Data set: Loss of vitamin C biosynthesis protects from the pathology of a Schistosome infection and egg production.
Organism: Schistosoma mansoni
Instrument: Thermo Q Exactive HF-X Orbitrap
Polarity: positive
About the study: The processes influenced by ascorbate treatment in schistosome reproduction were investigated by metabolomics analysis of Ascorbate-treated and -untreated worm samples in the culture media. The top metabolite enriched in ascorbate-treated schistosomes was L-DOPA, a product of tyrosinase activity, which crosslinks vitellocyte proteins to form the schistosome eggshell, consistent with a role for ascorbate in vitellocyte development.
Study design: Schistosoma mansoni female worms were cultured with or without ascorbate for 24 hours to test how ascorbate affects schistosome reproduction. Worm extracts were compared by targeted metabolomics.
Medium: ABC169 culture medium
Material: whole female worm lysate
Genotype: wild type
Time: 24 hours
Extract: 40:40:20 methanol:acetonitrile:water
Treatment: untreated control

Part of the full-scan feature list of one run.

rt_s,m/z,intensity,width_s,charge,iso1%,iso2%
395,128.107,1.3e5,6,-,-,-
395,124.024,1.3e5,14,-,-,-
395,162.106,1.2e5,9,-,-,-
396,206.991,4.7e5,18,-,-,-
396,208.990,2.9e5,18,-,-,-
396,199.039,2.5e5,18,-,-,-
396,203.052,1.6e5,14,-,-,-
396,252.170,1.2e5,7,-,-,-
396,279.038,8.8e4,8,-,-,-
396,212.117,6.7e4,10,-,-,-
396,144.927,5.4e4,11,-,-,-
396,138.091,4.9e4,8,-,-,-
396,85.076,4.7e4,16,-,-,-
397,97.076,6.4e5,10,-,-,-
397,105.042,3.6e5,22,-,-,-
397,115.086,3.1e5,16,-,-,-
397,139.017,1.2e5,7,-,-,-
397,98.060,9.7e4,27,-,-,-
398,204.994,1.2e6,10,-,-,-
398,104.992,8.3e5,15,-,-,-
398,140.002,6.4e5,18,-,-,-
398,167.048,6.1e5,18,-,-,-
398,183.061,4.6e5,17,-,-,-
398,166.051,4.4e5,14,-,-,-
398,102.091,3.3e5,29,-,-,-
398,199.001,2.6e5,11,-,-,-
398,160.133,1.4e5,17,-,-,-
398,103.039,9.4e4,9,-,-,-
398,346.330,8.7e4,21,-,-,-
398,158.012,8.7e4,14,-,-,-
398,247.003,8.5e4,8,-,-,-
399,176.139,8.0e5,19,-,-,-
399,222.054,5.7e5,16,-,-,-
399,206.077,5.2e5,16,-,-,-
399,79.990,5.0e5,30,-,-,-
399,154.005,3.0e5,19,-,-,-
399,222.004,2.4e5,10,-,-,-
399,195.031,1.1e5,10,-,-,-
399,99.091,9.5e4,10,-,-,-
399,155.081,8.4e4,9,-,-,-
399,202.179,6.2e4,14,-,-,-
399,163.968,5.9e4,8,-,-,-
399,97.991,5.6e4,13,-,-,-
400,147.044,6.9e5,14,1,16,-
400,182.126,2.2e5,11,-,-,-
400,162.150,1.7e5,11,-,-,-
400,280.048,1.6e5,7,-,-,-
400,310.175,1.2e5,11,-,-,-
400,305.097,1.1e5,11,-,-,-
400,185.091,9.5e4,17,-,-,-
400,206.027,8.5e4,7,-,-,-
400,149.024,7.9e4,13,-,-,-
400,262.980,6.2e4,7,-,-,-
400,179.054,5.7e4,5,-,-,-
401,108.057,1.6e5,6,-,-,-
401,78.956,1.1e5,25,-,-,-
401,223.107,7.6e4,10,-,-,-
401,109.064,6.9e4,8,-,-,-
401,264.071,6.0e4,9,-,-,-
401,85.028,5.8e4,8,-,-,-
401,106.050,5.5e4,9,-,-,-
403,95.049,6.5e5,11,-,-,-
403,226.044,3.1e5,10,-,-,-
403,121.064,2.8e5,11,-,-,-
403,102.034,1.1e5,25,-,-,-
403,124.025,1.0e5,11,-,-,-
403,423.082,8.2e4,7,-,-,-
403,107.049,6.7e4,11,-,-,-
403,167.081,6.6e4,22,-,-,-
403,299.976,6.1e4,6,-,-,-
403,139.086,4.5e4,6,-,-,-
404,119.049,1.6e6,10,1,7,-
404,147.044,7.5e5,8,1,14,-
404,242.018,1.7e5,10,-,-,-
404,103.054,1.4e5,19,-,-,-
404,246.205,1.2e5,15,-,-,-
404,114.893,1.0e5,17,-,-,-
404,456.205,5.5e4,9,-,-,-
404,414.320,5.2e4,10,-,-,-
405,139.050,9.4e5,7,-,-,-
405,182.086,3.1e5,11,-,-,-
405,106.086,2.6e5,11,-,-,-
405,89.079,1.2e5,15,-,-,-
405,124.058,9.6e4,13,-,-,-
405,200.023,9.3e4,15,-,-,-
405,369.120,9.1e4,26,-,-,-
405,137.059,7.1e4,13,-,-,-
405,83.049,5.5e4,11,-,-,-
405,405.198,5.4e4,6,-,-,-
406,244.129,1.0e6,6,1,8,-
406,227.113,2.6e5,9,-,-,-
406,247.166,2.5e5,35,-,-,-
406,126.102,1.1e5,21,-,-,-
406,158.081,5.3e4,8,-,-,-
406,211.107,5.3e4,14,-,-,-
406,406.110,5.1e4,6,-,-,-
407,274.186,2.2e5,14,-,-,-
407,123.084,2.0e5,8,-,-,-
407,244.093,1.6e5,10,-,-,-
407,169.133,1.3e5,21,-,-,-
407,114.073,9.2e4,13,-,-,-
407,95.085,8.5e4,17,-,-,-
407,281.094,5.6e4,10,-,-,-
407,406.131,4.8e4,6,-,-,-
407,108.080,4.7e4,5,-,-,-
408,185.059,6.5e4,10,-,-,-
408,105.070,6.1e4,11,-,-,-
409,112.895,2.4e5,31,-,-,-
409,203.102,2.0e5,8,-,-,-
409,182.092,1.3e5,9,-,-,-
409,105.074,9.4e4,9,-,-,-
409,72.044,8.0e4,15,-,-,-
410,170.092,8.1e5,9,-,-,-
410,124.087,4.1e5,21,-,-,-
410,116.068,3.3e5,10,-,-,-
410,94.065,2.8e5,16,-,-,-
410,129.102,1.3e5,26,-,-,-
410,171.076,5.2e4,11,-,-,-
410,207.078,4.6e4,8,-,-,-
412,225.382,1.9e5,11,-,-,-
412,261.143,8.6e4,14,-,-,-
412,308.090,5.1e4,10,-,-,-
413,80.948,3.4e5,34,-,-,-
413,248.123,2.6e5,7,-,-,-
414,378.131,2.1e5,8,-,-,-
414,123.084,1.8e5,22,-,-,-
414,116.074,1.3e5,10,-,-,-
414,144.982,1.3e5,21,-,-,-
414,194.128,1.3e5,19,-,-,-
414,74.097,1.2e5,8,-,-,-
414,111.044,9.1e4,23,-,-,-
415,127.050,1.3e6,6,-,-,-
415,105.104,5.4e5,10,-,-,-
415,218.113,3.9e5,7,-,-,-
415,96.922,3.6e5,35,-,-,-
415,207.097,3.6e5,7,-,-,-
415,213.123,3.2e5,17,-,-,-
415,81.045,3.0e5,11,-,-,-
415,76.039,1.7e5,32,-,-,-
415,159.112,1.7e5,25,-,-,-
415,82.945,1.6e5,21,-,-,-
415,172.152,1.4e5,17,-,-,-
415,345.224,1.3e5,9,-,-,-
415,502.371,1.3e5,21,-,-,-
415,300.472,7.6e4,5,-,-,-
415,314.146,5.9e4,14,-,-,-
416,70.065,1.7e6,3,-,-,-
416,205.068,4.3e5,11,-,-,-
416,98.919,1.6e5,11,-,-,-
416,131.081,7.4e4,21,-,-,-
417,175.107,4.2e5,10,-,-,-
417,148.113,4.2e5,18,-,-,-
417,99.055,3.4e5,39,-,-,-
417,177.086,2.3e5,16,-,-,-
417,104.387,2.0e5,10,-,-,-
417,136.021,1.5e5,16,-,-,-
417,221.084,1.5e5,11,-,-,-
417,372.100,1.4e5,16,-,-,-
417,168.076,8.5e4,10,-,-,-
418,239.105,2.3e6,5,1,7,-
418,230.113,1.1e6,8,-,-,-
418,176.139,9.4e5,5,-,-,-
418,277.061,5.2e5,9,-,-,-
418,261.087,4.2e5,15,-,-,-
418,355.069,2.0e5,25,-,-,-
418,406.130,1.1e5,9,-,-,-
420,194.102,6.0e5,16,-,-,-
420,104.387,3.2e5,13,-,-,-
420,103.828,3.2e5,15,-,-,-
420,159.076,1.9e5,8,-,-,-
420,104.989,1.9e5,26,-,-,-
420,103.236,1.9e5,22,-,-,-
420,760.584,1.4e5,7,-,-,-
420,96.044,1.3e5,27,-,-,-
420,197.089,1.1e5,10,-,-,-
420,546.398,1.0e5,19,-,-,-
420,116.079,1.0e5,10,-,-,-
421,575.127,2.3e5,6,-,-,-
421,176.091,1.6e5,14,-,-,-
421,257.124,1.2e5,17,-,-,-
422,234.076,2.1e6,16,1,7,-
422,258.113,7.1e5,6,-,-,-
422,446.118,2.8e5,13,-,-,-
422,243.108,2.1e5,11,-,-,-
422,447.116,2.0e5,29,-,-,-
422,145.133,6.8e4,9,-,-,-
423,338.181,6.3e5,11,-,-,-
423,204.008,4.3e5,8,-,-,-
423,149.026,3.2e5,7,-,-,-
423,256.090,1.1e5,5,-,-,-
423,343.160,9.1e4,8,-,-,-
424,188.035,6.4e5,8,-,-,-
424,106.112,2.3e5,8,-,-,-
424,174.087,1.7e5,9,-,-,-
424,284.134,1.6e5,11,-,-,-
424,110.071,1.4e5,16,-,-,-
425,250.050,2.4e6,19,1,9,10
425,344.090,3.4e5,13,-,-,-
425,198.088,2.0e5,6,-,-,-
425,147.117,7.9e4,19,-,-,-
